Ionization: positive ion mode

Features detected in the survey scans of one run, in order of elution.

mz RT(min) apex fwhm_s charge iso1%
157.011 1.05 2.2e1 4 - -
141.961 1.05 1.2e1 5 - -
231.966 1.06 1.7e1 4 - -
501.085 1.06 1.0e1 2 - -
205.950 1.07 2.1e1 5 - -
739.160 1.07 9.4e0 5 - -
185.003 1.07 3.9e1 5 - -
281.045 1.07 9.1e0 3 - -
102.056 1.09 1.3e1 4 - -
278.975 1.10 1.5e1 5 - -
275.988 1.11 3.1e1 3 - -
324.965 1.11 2.7e1 5 - -
322.969 1.12 6.1e1 4 - -
349.982 1.12 1.2e1 4 - -
134.044 1.12 1.7e1 5 - -
286.920 1.12 1.4e1 4 - -
362.994 1.13 4.7e1 4 - -
496.994 1.14 1.0e1 8 - -
325.041 1.16 4.1e1 5 - -
145.963 1.17 1.0e1 3 - -
348.068 1.18 2.2e1 4 - -
514.118 1.20 2.4e1 3 - -
305.989 1.22 1.4e1 3 - -
277.101 1.23 5.0e1 4 - -
158.961 1.23 3.0e1 16 - -
396.036 1.23 2.8e1 4 - -
130.966 1.24 2.4e1 9 - -
174.072 1.25 9.9e0 4 - -
138.056 1.26 1.6e1 4 - -
495.007 1.27 1.6e1 4 - -
128.947 1.28 2.0e1 14 - -
113.963 1.29 2.9e1 15 - -
145.965 1.29 1.7e1 6 - -
136.058 1.29 4.4e1 6 - -
351.070 1.29 1.2e1 2 - -
101.024 1.30 1.1e1 7 - -
130.962 1.34 2.2e1 4 - -
114.968 1.34 1.3e1 3 - -
141.957 1.35 4.0e1 15 - -
125.021 1.36 1.7e1 5 - -
322.079 1.37 2.6e1 2 - -
143.029 1.37 1.5e1 6 - -
302.967 1.37 1.2e1 4 - -
130.049 1.39 1.4e1 3 - -
138.050 1.39 1.0e1 5 - -
141.954 1.40 3.9e1 13 - -
191.013 1.40 2.8e1 5 - -
290.123 1.40 9.1e0 3 - -
104.050 1.41 2.7e1 5 - -
469.956 1.41 2.5e1 4 - -
269.967 1.42 4.0e1 6 - -
433.957 1.42 3.2e1 5 - -
435.946 1.42 3.1e1 4 1 33
401.943 1.42 2.8e1 4 - -
128.950 1.42 2.0e1 3 - -
130.965 1.45 2.9e1 8 - -
113.958 1.45 2.0e1 5 - -
339.932 1.45 1.0e1 5 - -
229.154 1.46 1.3e1 5 - -
125.023 1.47 4.2e1 3 - -
320.134 1.47 2.5e1 4 - -
123.009 1.47 1.0e1 4 - -
213.946 1.47 1.0e1 3 - -
189.034 1.47 9.9e0 5 - -
113.021 1.48 5.5e1 3 - -
405.978 1.48 5.2e1 2 - -
143.031 1.48 4.7e1 4 - -
187.023 1.48 1.3e1 3 - -
227.014 1.49 4.9e1 4 - -
175.020 1.49 4.4e1 4 - -
391.977 1.49 3.5e1 3 - -
450.978 1.50 5.6e1 3 - -
435.973 1.50 2.7e1 3 - -
436.979 1.50 2.2e1 4 - -
446.974 1.50 1.8e1 4 - -
116.068 1.50 1.3e1 4 - -
215.012 1.51 6.3e1 4 - -
147.025 1.51 6.0e1 3 - -
130.045 1.51 3.4e1 5 - -
365.975 1.51 2.8e1 5 - -
277.092 1.51 1.3e1 3 - -
366.985 1.51 3.6e1 4 - -
201.951 1.51 2.6e1 6 - -
229.148 1.52 5.7e1 5 - -
335.945 1.52 3.0e1 4 - -
514.111 1.52 1.8e1 6 - -
346.124 1.55 3.0e1 4 - -
256.127 1.57 3.2e1 8 - -
291.954 1.59 1.3e1 4 - -
256.130 1.61 3.6e1 4 - -
130.965 1.62 3.6e1 8 - -
211.959 1.63 3.4e1 3 - -
170.076 1.63 3.0e1 5 - -
148.058 1.63 1.3e1 4 - -
187.937 1.65 1.1e1 5 - -
143.030 1.67 1.1e1 8 - -
160.113 1.67 9.1e0 4 - -
114.962 1.68 1.1e1 6 - -
143.030 1.69 1.1e1 8 - -
182.080 1.73 2.1e1 7 - -
148.059 1.74 1.0e1 4 - -
121.063 1.76 2.2e1 2 - -
186.957 1.76 1.5e1 13 - -
323.076 1.76 1.5e1 4 - -
538.119 1.76 1.2e1 6 - -
143.957 1.77 2.4e1 9 - -
145.931 1.77 1.6e1 6 - -
348.061 1.78 1.3e1 4 - -
158.960 1.79 5.4e1 20 - -
141.957 1.80 5.9e1 21 - -
128.951 1.80 3.8e1 6 - -
130.965 1.80 3.6e1 18 - -
516.118 1.80 1.1e1 3 - -
391.025 1.81 1.0e1 5 - -
556.129 1.82 1.4e1 4 - -
117.933 1.82 1.1e1 7 - -
149.040 1.82 9.4e0 3 - -
338.086 1.83 1.2e1 4 - -
148.060 1.83 1.0e1 4 - -
230.155 1.84 1.2e1 3 - -
115.038 1.84 9.7e0 3 - -
229.150 1.88 5.2e1 5 - -
360.993 1.88 3.0e1 4 - -
334.025 1.88 3.0e1 5 - -
539.131 1.88 1.2e1 4 - -
467.086 1.88 1.0e1 6 - -
538.116 1.89 6.5e1 3 - -
485.105 1.89 5.4e1 3 - -
667.054 1.89 3.9e1 2 - -
242.557 1.89 1.8e1 4 - -
407.994 1.89 3.9e1 4 - -
275.558 1.89 2.8e1 5 - -
219.131 1.89 1.3e1 5 - -
148.054 1.89 1.1e1 3 - -
215.979 1.89 1.1e1 3 - -
241.155 1.90 3.5e1 6 - -
113.962 1.91 3.6e1 17 - -
142.047 1.92 1.9e1 3 - -
159.024 1.93 4.0e1 6 - -
158.958 1.94 5.4e1 8 - -
128.948 1.94 3.4e1 7 - -
169.012 1.94 2.1e1 3 - -
320.026 1.97 1.1e1 3 - -
121.061 1.98 2.7e1 2 - -
114.966 1.98 1.3e1 7 - -
241.155 2.00 3.7e1 4 - -
116.067 2.03 1.9e1 5 - -
288.200 2.05 1.8e1 4 - -
186.952 2.09 1.9e1 5 - -
229.151 2.10 2.2e1 3 - -
136.065 2.10 1.3e1 4 - -
145.925 2.12 1.1e1 6 - -
141.956 2.13 5.6e1 32 - -
130.046 2.13 9.1e0 6 - -
143.959 2.16 1.0e1 4 - -
114.969 2.18 1.9e1 3 - -
115.966 2.18 1.2e1 5 - -
262.135 2.19 1.0e1 3 - -
145.048 2.19 1.0e1 3 - -
143.954 2.21 1.1e1 5 - -
130.962 2.22 4.4e1 7 - -
130.965 2.27 4.6e1 27 - -
203.133 2.27 3.4e1 3 - -
114.967 2.27 1.6e1 12 - -
186.956 2.28 3.4e1 3 - -
159.963 2.32 1.3e1 2 - -
182.959 2.32 1.1e1 5 - -
115.964 2.32 9.1e0 8 - -
145.924 2.33 1.5e1 8 - -
158.001 2.33 1.0e1 6 - -
243.040 2.34 2.3e1 4 - -
283.128 2.35 2.6e1 2 - -
100.506 2.36 1.2e1 13 - -
128.951 2.37 5.4e1 25 - -
314.175 2.38 1.7e1 6 - -
243.043 2.40 2.4e1 2 - -
117.933 2.42 1.1e1 8 - -
336.042 2.44 1.4e1 4 - -
103.074 2.44 9.1e0 4 - -
157.994 2.48 1.0e1 4 - -
186.956 2.49 3.7e1 4 - -
111.018 2.49 1.8e1 6 - -
161.959 2.51 1.4e1 3 - -
171.149 2.51 9.2e0 4 - -
189.956 2.52 4.2e1 3 - -
247.964 2.53 5.9e1 4 - -
112.999 2.53 1.7e1 3 - -
112.951 2.54 1.1e1 7 - -
131.046 2.55 5.9e1 3 - -
149.056 2.55 3.3e1 3 - -
107.047 2.55 1.4e1 2 - -
186.957 2.58 2.3e1 3 - -
158.002 2.59 1.0e1 3 - -
112.959 2.59 1.0e1 5 - -
128.949 2.60 4.4e1 13 - -
111.014 2.60 1.6e1 6 - -
157.998 2.60 1.6e1 6 - -
258.878 2.61 1.0e1 4 - -
281.103 2.62 1.1e1 4 - -
143.959 2.65 1.1e1 9 - -
155.032 2.66 2.0e1 4 - -
371.002 2.66 2.1e1 3 - -
433.178 2.68 1.3e1 4 - -
117.932 2.68 1.1e1 4 - -
165.050 2.69 1.9e1 4 - -
145.926 2.70 1.5e1 4 - -
114.966 2.71 1.1e1 3 - -
111.019 2.72 2.1e1 8 - -
404.137 2.73 1.0e1 3 - -
141.957 2.74 4.2e1 33 - -
115.961 2.75 1.5e1 3 - -
114.970 2.76 1.4e1 10 - -
158.083 2.77 1.3e1 4 - -
113.962 2.77 5.6e1 59 - -
130.004 2.79 1.0e1 6 - -
159.028 2.80 2.5e1 8 - -
156.967 2.80 1.0e1 4 - -
186.955 2.82 4.3e1 8 - -
115.963 2.83 9.1e0 5 - -
112.017 2.86 1.2e1 5 - -
111.983 2.91 1.1e1 7 - -
145.927 2.93 1.3e1 4 - -
206.021 2.93 1.2e1 3 - -
135.097 2.94 3.8e1 4 - -
314.176 2.94 2.6e1 3 - -
116.068 2.95 9.1e0 7 - -
332.221 2.96 1.2e1 3 - -
112.013 2.96 1.1e1 5 - -
229.158 2.97 1.8e1 6 - -
158.001 2.97 1.3e1 6 - -
239.143 3.04 1.6e1 2 - -
700.161 3.05 2.3e1 3 - -
111.016 3.06 2.2e1 16 - -
145.929 3.07 1.7e1 4 - -
117.931 3.08 1.0e1 4 - -
229.148 3.12 5.1e1 5 - -
157.084 3.12 3.3e1 4 - -
145.926 3.13 1.7e1 7 - -
111.983 3.13 1.2e1 5 - -
112.955 3.13 1.1e1 8 - -
113.960 3.15 5.3e1 6 - -
130.965 3.18 5.6e1 84 - -
156.969 3.18 1.0e1 4 - -
141.957 3.19 3.4e1 3 - -
700.151 3.19 2.8e1 4 - -
182.969 3.19 1.1e1 4 - -
141.958 3.21 4.5e1 18 - -
186.955 3.22 3.3e1 6 - -
237.112 3.25 2.7e1 4 - -
166.084 3.26 1.1e1 3 - -
145.929 3.28 2.0e1 6 - -
117.932 3.29 1.4e1 3 - -
359.224 3.31 5.1e1 2 - -
154.989 3.31 1.0e1 4 - -
112.959 3.35 1.6e1 7 - -
100.507 3.37 1.2e1 24 - -
117.932 3.37 1.0e1 9 - -
563.128 3.37 9.1e0 3 - -
190.043 3.38 3.2e1 4 - -
114.088 3.38 1.2e1 4 - -
599.151 3.40 3.3e1 4 - -
551.909 3.41 2.2e1 4 - -
114.967 3.41 1.3e1 16 - -
112.013 3.41 1.2e1 9 - -
113.962 3.43 5.6e1 25 - -
114.964 3.44 1.7e1 7 - -
787.202 3.47 4.8e1 4 - -
112.956 3.50 1.4e1 5 - -
374.221 3.51 1.6e1 4 - -
757.177 3.52 1.0e1 4 - -
128.950 3.53 5.2e1 29 - -
186.956 3.53 3.2e1 9 - -
130.005 3.53 9.4e0 4 - -
117.088 3.56 2.3e1 3 - -
145.923 3.57 1.5e1 9 - -
636.062 3.59 1.9e1 4 - -
603.125 3.60 6.2e1 3 - -
436.187 3.60 1.9e1 5 - -
634.561 3.60 1.4e1 3 - -
1214.190 3.61 6.3e1 3 - -
681.062 3.61 4.9e1 4 - -
318.030 3.61 1.6e1 3 - -
694.072 3.61 1.4e1 4 - -
112.015 3.63 1.1e1 5 - -
182.965 3.63 1.0e1 5 - -
141.955 3.64 3.0e1 7 - -
114.966 3.64 9.9e0 8 - -
186.954 3.65 3.1e1 5 - -
177.050 3.66 5.3e1 4 - -
467.114 3.67 5.5e1 3 - -
157.995 3.67 1.4e1 5 - -
169.977 3.67 1.2e1 9 - -
159.961 3.68 1.1e1 4 - -
159.966 3.69 1.4e1 6 - -
111.016 3.70 2.7e1 21 - -
111.980 3.70 2.0e1 10 - -
655.184 3.70 2.4e1 3 - -
203.968 3.71 1.7e1 4 - -
141.959 3.72 3.5e1 11 - -
112.018 3.73 1.6e1 5 - -
112.955 3.75 1.6e1 5 - -
100.507 3.76 1.2e1 8 - -
110.019 3.78 1.3e1 4 - -
743.170 3.80 2.1e1 6 - -
675.070 3.81 3.4e1 3 - -
1183.228 3.81 2.7e1 3 - -
652.065 3.81 1.1e1 4 - -
681.062 3.81 6.1e1 3 - -
607.590 3.81 5.0e1 6 - -
604.119 3.81 2.5e1 3 - -
679.055 3.81 1.0e1 3 - -
186.955 3.83 3.2e1 6 - -
157.997 3.83 1.4e1 4 - -
338.537 3.85 3.5e1 4 - -
406.160 3.85 2.4e1 5 - -
924.126 3.85 1.1e1 5 - -
637.055 3.86 1.7e1 3 - -
615.117 3.86 1.2e1 4 - -
635.053 3.86 6.4e1 5 - -
579.127 3.86 5.7e1 4 - -
608.604 3.86 3.3e1 6 - -
595.145 3.86 3.0e1 2 - -
636.065 3.86 2.2e1 4 - -
422.148 3.87 4.5e1 4 - -
566.498 3.88 2.7e1 3 - -
1183.207 3.89 4.5e1 3 - -
592.099 3.89 4.1e1 2 - -
601.091 3.89 1.6e1 5 - -
569.435 3.89 1.5e1 3 - -
1129.274 3.90 4.8e1 3 - -
618.061 3.90 3.6e1 3 - -
128.948 3.90 3.1e1 3 - -
112.016 3.91 1.1e1 7 - -
209.150 3.92 3.9e1 3 - -
545.031 3.93 4.1e1 4 - -
1277.201 3.93 3.4e1 2 - -
617.751 3.93 1.1e1 3 - -
666.058 3.94 5.3e1 4 - -
515.130 3.95 3.9e1 3 - -
1001.125 3.95 1.3e1 5 - -
759.213 3.97 1.2e1 2 - -
727.194 3.98 3.0e1 5 - -
291.169 3.99 4.6e1 3 - -
479.964 3.99 1.6e1 4 - -
435.962 4.00 5.7e1 5 - -
141.954 4.00 3.0e1 5 - -
433.981 4.00 1.9e1 6 - -
726.006 4.01 3.8e1 4 1 53
583.155 4.01 1.5e1 5 - -
141.958 4.02 3.7e1 16 - -
209.150 4.03 3.3e1 3 - -
353.050 4.03 2.8e1 8 - -
130.965 4.03 4.9e1 15 - -
652.798 4.03 4.8e1 4 - -
111.018 4.03 2.6e1 10 - -
145.929 4.04 1.2e1 5 - -
186.953 4.05 3.4e1 5 - -
433.107 4.06 3.2e1 5 - -
708.046 4.06 1.3e1 3 - -
618.065 4.07 4.5e1 4 - -
619.064 4.07 4.3e1 4 - -
112.953 4.07 1.1e1 4 - -
957.122 4.08 5.3e1 3 - -
143.957 4.08 1.1e1 7 - -
583.163 4.08 9.9e0 4 - -
158.000 4.09 1.6e1 9 - -
293.067 4.10 2.3e1 4 - -
114.970 4.10 1.1e1 3 - -
841.102 4.11 2.3e1 2 - -
471.082 4.12 4.7e1 3 - -
186.956 4.12 3.3e1 5 - -
169.049 4.12 1.5e1 2 - -
151.036 4.13 5.1e1 3 - -
481.093 4.13 3.0e1 3 - -
375.123 4.14 2.1e1 5 - -
159.097 4.14 2.3e1 3 - -
691.640 4.15 1.9e1 3 - -
592.108 4.16 6.2e1 4 2 71
1151.266 4.16 5.9e1 2 - -
1694.414 4.16 4.6e1 3 - -
310.036 4.16 3.1e1 4 - -
956.129 4.16 1.5e1 3 - -
588.128 4.17 4.7e1 5 - -
445.113 4.17 3.0e1 4 - -
549.142 4.17 2.8e1 4 - -
659.079 4.17 2.7e1 3 - -
1746.313 4.17 2.6e1 2 - -
1747.344 4.17 2.6e1 3 - -
330.541 4.17 2.5e1 5 - -
584.109 4.17 2.0e1 3 - -
900.124 4.17 1.7e1 4 - -
1167.253 4.17 1.4e1 3 - -
1153.270 4.17 1.3e1 4 - -
604.093 4.17 1.3e1 4 - -
141.052 4.17 1.1e1 4 - -
303.138 4.18 6.2e1 2 - -
337.048 4.19 3.0e1 5 - -
312.195 4.19 1.8e1 4 - -
111.015 4.19 2.9e1 5 - -
159.097 4.19 2.8e1 3 - -
